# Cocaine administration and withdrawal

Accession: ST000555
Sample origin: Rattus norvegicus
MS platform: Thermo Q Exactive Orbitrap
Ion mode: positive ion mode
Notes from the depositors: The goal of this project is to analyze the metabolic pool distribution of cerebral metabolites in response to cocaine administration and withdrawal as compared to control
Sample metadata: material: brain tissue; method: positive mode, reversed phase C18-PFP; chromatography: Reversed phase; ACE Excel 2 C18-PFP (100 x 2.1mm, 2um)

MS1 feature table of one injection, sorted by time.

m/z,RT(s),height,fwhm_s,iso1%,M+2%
434.4,335,4.9e4,3,-,-
271.4,335,3.8e4,4,-,-
615.9,335,3.6e4,5,60,-
360.2,335,7.4e4,2,-,-
434.1,335,4.0e4,4,-,-
880.9,335,3.7e4,2,-,-
376.3,335,3.7e4,2,-,-
559.6,335,3.6e4,4,-,-
623.3,335,3.1e4,7,-,-
896.2,335,3.0e4,4,-,-
435.3,335,2.9e4,10,-,-
461.4,336,9.6e4,4,49,-
439.2,336,4.0e4,6,-,-
485.4,336,3.5e4,5,-,-
539.4,336,3.3e4,6,-,-
912.7,336,3.1e4,7,-,-
461.5,336,9.0e4,4,-,-
345.0,336,8.0e4,4,-,-
256.4,336,6.9e4,2,-,-
591.3,336,4.6e4,12,-,-
459.4,336,3.7e4,10,-,-
694.6,336,3.2e4,9,-,-
575.5,336,3.2e4,10,-,-
571.3,336,3.2e4,4,-,-
875.3,336,3.1e4,5,-,-
752.5,336,3.1e4,4,-,-
864.8,336,3.1e4,7,-,-
295.4,336,2.8e4,4,-,-
887.3,337,5.7e4,2,-,-
691.8,337,4.3e4,5,-,-
713.0,337,3.2e4,7,-,-
913.5,337,3.0e4,5,-,-
329.4,337,9.9e4,3,-,-
563.2,337,9.9e4,4,58,-
341.0,337,6.9e4,3,-,-
552.8,337,6.0e4,3,-,-
397.5,337,5.6e4,2,-,-
385.2,337,5.3e4,4,-,-
887.6,337,4.9e4,16,-,-
449.6,337,4.4e4,4,-,-
413.3,337,3.9e4,4,-,-
299.4,337,3.9e4,4,-,-
371.4,337,3.5e4,6,-,-
723.6,337,2.9e4,7,-,-
613.6,338,1.1e5,4,-,-
576.2,338,8.7e4,4,-,-
879.7,338,8.4e4,6,-,-
903.8,338,8.3e4,8,58,-
800.4,338,8.0e4,4,53,-
878.8,338,7.8e4,4,-,-
905.9,338,6.7e4,9,-,-
567.3,338,6.3e4,4,-,-
547.4,338,6.1e4,2,38,-
553.5,338,5.9e4,4,47,-
882.8,338,5.9e4,6,-,-
581.5,338,5.4e4,4,-,-
681.5,338,5.0e4,6,-,-
875.5,338,4.9e4,21,77,-
568.2,338,4.8e4,5,-,-
255.2,338,4.6e4,3,-,-
586.2,338,4.4e4,7,-,-
620.5,338,4.1e4,9,-,-
695.5,338,4.1e4,6,-,-
738.3,338,4.1e4,4,-,-
555.5,338,3.9e4,8,-,-
744.5,338,3.8e4,4,-,-
759.6,338,3.7e4,4,-,-
844.2,338,3.5e4,4,-,-
764.6,338,3.5e4,3,-,-
728.4,338,3.4e4,3,56,-
751.6,338,3.4e4,4,-,-
758.6,338,3.4e4,6,-,-
791.5,338,3.4e4,11,-,-
495.4,338,3.2e4,9,-,-
571.9,338,3.1e4,3,-,-
626.5,338,3.1e4,3,-,-
603.8,338,3.1e4,3,-,-
625.5,338,3.0e4,5,-,-
653.4,338,2.9e4,5,-,-
721.3,338,2.9e4,4,-,-
611.5,338,4.9e4,10,-,-
757.3,338,3.3e4,8,-,-
648.4,338,1.1e5,2,-,-
708.2,338,1.0e5,4,-,-
682.4,338,8.5e4,3,-,-
888.5,338,6.2e4,5,71,-
687.5,338,5.8e4,5,-,-
95.8,338,4.2e4,4,-,-
751.2,338,3.9e4,3,-,-
778.4,338,3.7e4,8,-,-
160.4,338,3.6e4,4,-,-
437.4,338,3.1e4,6,-,-
914.1,338,3.0e4,2,-,-
430.4,338,3.0e4,14,-,-
949.7,338,3.0e4,3,-,-
907.8,338,2.9e4,7,-,-
465.5,338,2.9e4,3,-,-
509.3,338,2.8e4,9,-,-
614.3,339,1.3e5,7,48,-
282.4,339,9.8e4,4,-,-
